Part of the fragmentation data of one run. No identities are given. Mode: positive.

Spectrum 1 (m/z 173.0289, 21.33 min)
159.0135 100
173.0292 27
144.9978 11
130.9821 10
156.9977 5
116.9664 5

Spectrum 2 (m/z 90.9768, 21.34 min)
65.0388 100
62.9820 36
77.9317 32
83.0831 29

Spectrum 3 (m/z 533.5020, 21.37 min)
278.2455 100
461.2731 44
389.2492 28
231.8335 25
129.0426 25
64.9056 25
250.1983 25
333.7174 24
449.6773 24
304.7997 23

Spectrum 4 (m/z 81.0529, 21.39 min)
65.9937 100
81.0529 98
63.0066 35
64.0144 9
64.9859 4

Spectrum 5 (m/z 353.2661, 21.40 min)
353.2665 100
208.7681 17
308.2949 9
80.9478 7
117.0521 6
213.8253 6
212.0153 6
232.9608 6
235.2432 6

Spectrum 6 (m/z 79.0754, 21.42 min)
63.9979 100
61.0108 34
62.0187 9
62.9901 4

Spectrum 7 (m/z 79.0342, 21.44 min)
63.9979 100
61.0109 34
62.0187 8
62.9901 4

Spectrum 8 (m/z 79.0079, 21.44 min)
63.9979 100
61.0109 34
62.0187 8
62.9901 4

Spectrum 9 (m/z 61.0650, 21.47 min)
61.0651 100
61.0109 17
61.0844 13
61.0399 4

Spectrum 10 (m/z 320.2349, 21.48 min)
156.9798 100
110.1046 90
87.0017 84
56.0722 82

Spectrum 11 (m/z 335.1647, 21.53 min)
335.1657 100
62.9821 7
210.0395 7
303.1415 7
271.3341 6
100.0082 6

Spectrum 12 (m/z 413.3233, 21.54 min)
413.3241 100
301.1411 12
189.0161 6
171.0054 4
381.1469 1
90.9768 1
208.9775 1
244.9523 1

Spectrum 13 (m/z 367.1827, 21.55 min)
299.1960 100
90.9767 9
285.2985 6
239.8055 4
316.0634 3
76.9181 3
64.0257 3
324.3614 3

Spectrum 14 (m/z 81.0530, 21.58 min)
65.9937 100
81.0529 98
63.0066 36
64.0145 9
64.9859 3

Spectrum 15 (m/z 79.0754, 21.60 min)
63.9979 100
61.0108 34
62.0187 8
62.9901 4

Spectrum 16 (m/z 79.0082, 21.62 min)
63.9979 100
61.0108 35
62.0187 8
62.9901 4

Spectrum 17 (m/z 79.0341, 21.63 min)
63.9979 100
61.0109 34
62.0187 8
62.9901 4

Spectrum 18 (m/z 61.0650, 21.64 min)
61.0650 100
61.0844 17
61.0109 16
61.0399 4

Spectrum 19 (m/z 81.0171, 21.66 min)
81.0172 100
65.9937 61
63.0067 21
64.0145 5
64.9859 2

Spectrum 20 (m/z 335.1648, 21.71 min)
335.1653 100
321.2276 23
296.2942 8
94.1012 7
223.9766 7
103.0499 7
62.9819 6
54.0829 6
197.0632 6
112.9811 5
124.1013 5

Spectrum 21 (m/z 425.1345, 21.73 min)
357.1472 100
365.1937 13
281.1361 4

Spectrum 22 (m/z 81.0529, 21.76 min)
81.0529 100
65.9937 96
63.0067 35
64.0145 8
64.9859 4

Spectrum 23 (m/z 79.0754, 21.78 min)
63.9979 100
61.0109 35
62.0187 9
62.9901 4

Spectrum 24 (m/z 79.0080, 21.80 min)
63.9979 100
61.0108 34
62.0186 8
62.9901 4

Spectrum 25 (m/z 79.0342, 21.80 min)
63.9979 100
61.0108 34
62.0186 9
62.9901 4

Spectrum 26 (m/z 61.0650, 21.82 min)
61.0650 100
61.0109 19
61.0844 18
61.0399 5

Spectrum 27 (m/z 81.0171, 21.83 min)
81.0172 100
65.9937 62
63.0067 22
64.0145 5
64.9859 2

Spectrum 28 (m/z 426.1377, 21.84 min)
358.1505 100
366.1972 13
357.1475 6
282.1396 3
376.1609 2

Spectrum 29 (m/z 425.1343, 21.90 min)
357.1472 100
365.1937 12
281.1361 4

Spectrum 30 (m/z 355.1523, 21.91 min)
355.1529 100
142.9388 55
287.1964 2
91.0576 2
275.1959 2
57.0702 2
75.0771 2
285.0081 2
255.3029 1
224.8488 1
83.1167 1
270.8171 1
213.1266 1

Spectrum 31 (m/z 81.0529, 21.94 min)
65.9937 100
81.0529 98
63.0067 34
64.0145 8
64.9859 3

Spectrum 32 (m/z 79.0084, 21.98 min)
63.9978 100
61.0108 35
62.0186 8
62.9901 4

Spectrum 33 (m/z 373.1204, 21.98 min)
254.9760 100
105.0732 96
58.0856 87
67.0507 86
72.0994 85

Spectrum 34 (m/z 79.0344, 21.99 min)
63.9979 100
61.0108 35
62.0187 8
62.9901 4

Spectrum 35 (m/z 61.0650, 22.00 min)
61.0650 100
61.0109 19
61.0844 18
61.0399 4

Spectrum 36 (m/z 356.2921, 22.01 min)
142.9388 100
211.8561 30
160.9893 21
64.9852 20
110.8668 19

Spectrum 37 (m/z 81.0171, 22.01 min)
81.0172 100
65.9937 61
63.0066 22
64.0145 5
64.9859 2

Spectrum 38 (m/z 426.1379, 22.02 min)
358.1504 100
366.1970 12
357.1473 7
282.1392 3
281.1356 2

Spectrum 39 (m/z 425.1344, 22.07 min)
357.1471 100
365.1936 13
281.1357 4

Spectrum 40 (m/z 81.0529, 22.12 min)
81.0529 100
65.9937 93
63.0067 33
64.0145 7
64.9859 3

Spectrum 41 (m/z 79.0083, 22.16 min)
63.9979 100
61.0108 35
62.0187 8
62.9901 4

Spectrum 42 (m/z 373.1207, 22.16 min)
341.1165 100
162.8258 50
238.1376 47
66.0107 46

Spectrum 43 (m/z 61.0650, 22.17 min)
61.0650 100
61.0844 22
61.0109 19
61.0399 5

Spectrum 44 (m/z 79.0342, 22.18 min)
63.9979 100
61.0108 35
62.0186 8
62.9901 4

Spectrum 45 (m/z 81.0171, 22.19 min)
81.0172 100
65.9937 62
63.0067 22
64.0145 5
64.9859 2

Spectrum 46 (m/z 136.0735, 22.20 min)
136.0758 100
118.8731 20
63.0004 14

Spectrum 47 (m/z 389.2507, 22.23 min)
357.1472 100
389.2511 66

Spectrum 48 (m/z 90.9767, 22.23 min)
65.0388 100
64.7330 41
60.6950 38
62.3722 38
53.2999 37
57.7832 36
65.5981 35
53.7916 34
58.9659 34

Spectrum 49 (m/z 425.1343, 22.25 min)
357.1473 100
365.1938 14
281.1362 5

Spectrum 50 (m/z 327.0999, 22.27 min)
327.1004 100
85.1013 2
89.0600 2
67.0544 2
109.1013 2
62.9819 2
95.0369 1
225.2288 1
106.1271 1

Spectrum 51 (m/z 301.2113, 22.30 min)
301.2130 100
123.1471 3
212.8146 3
56.9391 2
93.8670 2
98.8750 2

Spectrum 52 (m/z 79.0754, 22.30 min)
63.9979 100
61.0108 35
62.0187 8
62.9901 4

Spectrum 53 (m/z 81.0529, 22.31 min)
81.0529 100
65.9937 93
63.0067 31
64.0145 7
64.9859 3

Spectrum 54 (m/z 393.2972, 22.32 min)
393.2978 100
281.1726 12

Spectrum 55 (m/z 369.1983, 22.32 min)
301.2117 100
90.9768 20
327.0783 7
369.2032 7
135.1170 3
95.0859 3
210.7595 3
324.3265 3
109.1016 2
307.7750 2
221.2676 2
147.1171 2
161.1327 2

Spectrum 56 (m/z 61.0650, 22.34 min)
61.0650 100
61.0844 19
61.0109 17
61.0399 5

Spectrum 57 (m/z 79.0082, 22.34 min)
63.9979 100
61.0108 35
62.0187 8
62.9901 4

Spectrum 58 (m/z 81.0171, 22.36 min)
81.0172 100
65.9937 62
63.0067 22
64.0145 5
64.9859 2

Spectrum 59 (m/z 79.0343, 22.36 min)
63.9979 100
61.0108 34
62.0187 9
62.9901 4

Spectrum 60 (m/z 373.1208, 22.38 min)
341.1159 100
91.0575 44
356.3413 39
76.9474 38
68.0161 37
71.0672 36
54.0001 35
53.8980 33
156.0450 33

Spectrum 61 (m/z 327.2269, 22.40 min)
327.2274 100
89.0599 3
203.9767 2
94.9199 1

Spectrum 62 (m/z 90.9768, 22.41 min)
65.0388 100
86.4145 38
67.5944 35
65.3299 33

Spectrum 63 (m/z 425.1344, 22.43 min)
357.1472 100
365.1937 19
281.1362 6

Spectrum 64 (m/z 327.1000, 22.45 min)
327.1003 100
89.0599 2
315.7671 1
74.9680 1
324.1614 1
255.1895 1
50.9865 1
80.9759 1
265.0649 1
103.9438 1
127.1296 1

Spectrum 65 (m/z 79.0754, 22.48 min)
63.9979 100
61.0108 34
62.0187 9
62.9901 3

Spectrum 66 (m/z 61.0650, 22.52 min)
61.0650 100
61.0844 22
61.0109 18
61.0399 5

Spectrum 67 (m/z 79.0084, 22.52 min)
63.9979 100
61.0109 33
62.0187 8
62.9901 4

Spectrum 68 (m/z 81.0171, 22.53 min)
81.0172 100
65.9937 63
63.0067 23
64.0145 5
64.9859 2

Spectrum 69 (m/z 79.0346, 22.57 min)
63.9979 100
61.0108 34
62.0187 8
62.9901 3

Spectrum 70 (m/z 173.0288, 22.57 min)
159.0134 100
173.0292 28
144.9977 10
130.9821 9
156.9978 7
116.9662 5

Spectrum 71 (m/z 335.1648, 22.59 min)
335.1656 100
207.8900 19
279.9537 7
278.1837 6
300.8688 5
315.2845 5
61.9751 4

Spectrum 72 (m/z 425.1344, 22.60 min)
357.1473 100
365.1938 17
281.1361 6

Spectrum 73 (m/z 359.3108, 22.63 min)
327.1003 100
359.3113 63
287.1477 9
302.0070 6
58.0302 6
297.9507 5
65.0938 5
187.8584 5
314.8589 5
108.8644 5

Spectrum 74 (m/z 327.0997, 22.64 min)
327.1002 100
89.0597 3
85.1011 1
255.1571 1
121.1598 1
67.0541 1
166.9637 1
296.2307 1
176.0230 1
308.0299 1
141.9657 1
215.0465 1
102.0662 1
50.9480 1

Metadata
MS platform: Q Exactive HF
Sample: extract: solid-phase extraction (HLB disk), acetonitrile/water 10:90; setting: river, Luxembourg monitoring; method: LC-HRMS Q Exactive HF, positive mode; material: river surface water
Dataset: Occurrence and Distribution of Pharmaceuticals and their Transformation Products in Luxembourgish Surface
